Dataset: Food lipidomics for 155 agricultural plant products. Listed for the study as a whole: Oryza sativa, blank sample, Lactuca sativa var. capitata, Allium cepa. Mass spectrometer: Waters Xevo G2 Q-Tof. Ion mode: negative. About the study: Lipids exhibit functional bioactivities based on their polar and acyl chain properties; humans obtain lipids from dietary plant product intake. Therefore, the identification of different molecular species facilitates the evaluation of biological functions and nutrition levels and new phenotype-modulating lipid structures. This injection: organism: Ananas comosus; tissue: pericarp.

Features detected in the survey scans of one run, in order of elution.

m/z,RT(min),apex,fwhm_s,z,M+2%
130.040,4.42,2.6e2,13,-,-
673.474,4.44,6.2e2,7,-,-
983.632,4.44,2.2e2,5,-,-
182.831,4.44,2.2e2,8,-,-
840.598,4.48,3.0e2,8,-,-
115.008,4.50,5.0e2,11,-,-
1565.138,4.50,3.9e2,7,-,-
1564.157,4.50,3.3e2,6,-,-
858.602,4.52,4.7e2,6,-,-
745.560,4.52,2.9e2,11,-,-
116.027,4.52,2.4e2,9,-,-
144.878,4.54,7.0e2,11,-,-
867.576,4.54,5.5e2,6,-,-
142.884,4.54,2.4e2,11,-,-
150.070,4.56,5.2e2,4,-,-
796.555,4.56,5.0e2,11,-,-
794.555,4.58,7.6e2,11,-,-
899.605,4.58,3.2e2,10,-,-
111.008,4.58,2.9e2,8,-,-
694.459,4.58,2.3e2,7,-,-
148.050,4.60,2.2e2,17,-,-
509.457,4.61,8.0e2,4,-,-
848.588,4.61,7.2e2,15,-,-
699.483,4.61,5.7e2,8,-,-
944.559,4.61,2.9e2,9,-,-
1015.648,4.61,2.0e2,9,-,-
115.002,4.63,5.9e2,9,-,-
795.551,4.64,4.0e2,7,-,-
844.570,4.64,3.0e2,6,-,-
967.647,4.64,2.1e2,5,-,-
868.588,4.65,4.0e2,7,-,-
844.614,4.66,3.0e2,6,-,-
932.614,4.66,2.9e2,4,-,-
797.580,4.66,2.2e2,4,-,-
136.052,4.66,2.1e2,3,-,-
898.585,4.67,3.5e2,13,-,-
173.010,4.67,3.1e2,10,-,-
841.584,4.67,2.9e2,7,-,-
571.498,4.68,8.0e2,4,-,-
762.604,4.68,7.9e2,4,-,-
916.554,4.68,6.6e2,3,-,-
589.467,4.68,5.8e2,3,-,-
840.598,4.68,5.1e2,3,-,-
871.576,4.68,2.8e2,5,-,-
159.973,4.69,6.6e2,4,-,-
598.520,4.69,5.6e2,5,-,-
599.508,4.69,3.5e2,4,-,-
982.631,4.69,2.9e2,4,-,-
869.587,4.70,4.4e2,3,-,-
809.593,4.70,3.4e2,3,-,-
981.643,4.71,6.5e2,4,-,-
299.199,4.71,5.3e2,5,-,-
101.935,4.71,3.2e2,7,-,-
826.560,4.71,2.6e2,5,-,-
111.009,4.72,3.6e2,3,-,-
694.456,4.72,3.2e2,3,-,-
718.907,4.72,2.6e2,7,-,-
532.404,4.73,4.7e2,2,-,-
320.718,4.73,3.5e2,1,-,-
1009.644,4.73,2.3e2,3,-,-
879.556,4.74,4.0e2,4,-,-
857.606,4.74,2.7e2,2,-,-
1455.086,4.74,2.1e2,4,-,-
762.492,4.74,2.0e2,2,-,-
941.557,4.74,8.3e2,5,-,-
123.057,4.74,3.3e2,2,-,-
106.039,4.74,2.9e2,3,-,-
107.025,4.75,4.0e2,3,-,-
322.722,4.75,3.7e2,3,-,-
485.288,4.75,3.0e2,3,-,-
1479.079,4.75,2.7e2,3,-,-
1454.063,4.75,2.5e2,4,-,-
822.585,4.76,6.3e2,2,-,-
734.458,4.76,5.1e2,2,-,-
880.587,4.76,4.8e2,5,1,-
694.451,4.76,3.1e2,6,-,-
842.570,4.76,2.4e2,3,-,-
144.881,4.77,4.2e2,9,-,-
848.577,4.77,2.7e2,3,-,-
173.013,4.77,2.2e2,3,-,-
1391.829,4.77,5.2e2,4,-,-
732.435,4.77,2.4e2,4,-,-
700.496,4.78,8.2e2,3,-,-
337.057,4.78,2.9e2,2,-,-
142.882,4.79,5.6e2,3,-,-
1490.827,4.79,3.5e2,3,-,-
1426.787,4.79,3.5e2,5,-,-
159.973,4.79,2.0e2,2,-,-
686.915,4.79,7.8e2,3,-,-
943.596,4.79,7.1e2,5,-,-
941.571,4.79,6.4e2,4,-,-
144.922,4.79,3.2e2,3,-,-
318.717,4.79,2.8e2,3,-,-
760.477,4.79,2.7e2,3,-,-
134.036,4.79,2.6e2,2,-,-
718.917,4.79,2.5e2,3,-,-
1366.822,4.80,7.8e2,4,-,-
693.442,4.80,6.0e2,10,-,-
320.715,4.80,3.9e2,4,-,-
123.056,4.80,3.0e2,2,-,-
1396.829,4.80,2.6e2,2,-,-
781.595,4.80,2.5e2,4,-,-
944.586,4.81,5.3e2,3,-,-
115.003,4.81,5.0e2,3,-,-
832.600,4.81,4.8e2,2,-,-
847.596,4.81,4.3e2,3,-,-
485.281,4.81,3.1e2,2,-,-
768.567,4.81,3.0e2,2,-,-
974.640,4.82,3.5e2,4,1,-
850.629,4.82,5.3e2,3,-,-
1392.822,4.82,4.3e2,5,-,-
1427.797,4.82,2.5e2,4,-,-
867.586,4.82,2.2e2,2,-,-
299.204,4.83,6.7e2,4,-,-
1489.821,4.83,3.1e2,4,-,-
860.648,4.83,5.9e2,5,-,-
941.575,4.83,4.4e2,2,-,-
1366.842,4.84,7.9e2,4,-,-
821.559,4.84,7.0e2,3,-,-
191.019,4.84,6.4e2,2,-,-
878.651,4.84,3.2e2,2,-,-
879.551,4.84,3.0e2,3,-,-
736.477,4.84,3.4e2,3,-,-
732.458,4.84,3.2e2,2,-,-
842.602,4.84,2.8e2,2,-,-
725.413,4.85,4.4e2,2,-,-
106.038,4.85,2.4e2,2,-,-
320.721,4.85,3.5e2,4,-,-
853.610,4.85,2.7e2,5,-,-
831.597,4.85,7.7e2,5,-,-
734.465,4.85,4.6e2,5,-,-
523.475,4.85,3.5e2,2,-,-
197.806,4.85,2.9e2,4,-,-
861.644,4.85,2.3e2,2,-,-
1007.644,4.86,6.3e2,3,1,-
797.432,4.86,2.7e2,4,-,-
144.884,4.87,4.0e2,5,-,-
782.474,4.87,2.4e2,3,-,-
758.462,4.87,5.8e2,1,-,-
832.583,4.87,5.3e2,3,-,-
877.524,4.87,2.1e2,3,-,-
854.603,4.88,4.7e2,2,-,-
769.442,4.89,3.8e2,2,-,-
1554.221,4.89,3.6e2,2,-,-
676.489,4.89,6.9e2,3,-,-
726.415,4.89,5.6e2,4,-,-
845.603,4.89,4.4e2,5,-,-
870.601,4.89,2.2e2,3,-,-
815.594,4.90,6.6e2,6,-,-
670.455,4.90,5.1e2,5,-,-
322.713,4.90,3.4e2,2,-,-
861.605,4.90,2.3e2,4,-,-
805.580,4.91,7.8e2,4,-,-
876.540,4.91,5.4e2,4,-,-
802.556,4.91,3.9e2,5,-,-
821.562,4.91,3.3e2,2,-,-
816.588,4.92,4.5e2,7,-,-
773.403,4.92,3.7e2,2,-,-
745.572,4.92,3.5e2,3,-,-
134.896,4.92,3.0e2,2,-,-
844.602,4.92,6.2e2,3,-,-
1202.752,4.92,6.1e2,3,1,63
101.934,4.92,3.5e2,6,-,-
799.498,4.92,3.4e2,3,-,-
157.048,4.92,2.4e2,2,-,-
1326.751,4.92,2.2e2,3,-,-
702.511,4.93,7.6e2,4,1,-
1214.784,4.93,4.5e2,1,-,-
1229.774,4.93,3.7e2,3,-,-
1311.821,4.93,3.4e2,4,-,-
159.978,4.93,3.3e2,3,-,-
875.588,4.93,2.8e2,3,-,-
702.521,4.93,7.2e2,6,1,-
121.038,4.93,4.7e2,1,-,-
318.719,4.93,3.4e2,1,-,-
1452.845,4.93,2.1e2,5,-,-
770.571,4.93,2.0e2,1,-,-
687.530,4.94,5.4e2,4,-,-
173.010,4.94,3.3e2,2,-,-
1264.754,4.94,2.4e2,3,-,-
320.710,4.94,4.9e2,2,-,-
1310.832,4.94,3.2e2,2,-,-
820.566,4.94,2.6e2,2,-,-
914.546,4.94,2.4e2,4,-,-
831.581,4.95,7.9e2,3,-,-
854.595,4.95,4.7e2,6,-,-
670.461,4.95,4.6e2,3,-,-
148.052,4.95,3.3e2,2,-,-
381.373,4.95,7.0e2,3,-,-
797.628,4.95,5.9e2,3,-,-
1204.768,4.95,4.3e2,2,-,-
487.414,4.95,3.8e2,2,-,-
725.419,4.95,2.8e2,3,-,-
874.598,4.95,2.5e2,2,-,-
133.017,4.95,6.6e2,5,-,-
142.882,4.95,3.5e2,10,-,-
896.556,4.95,2.7e2,3,-,-
693.448,4.96,5.3e2,8,-,-
756.442,4.96,4.1e2,4,-,-
533.419,4.96,3.5e2,3,-,-
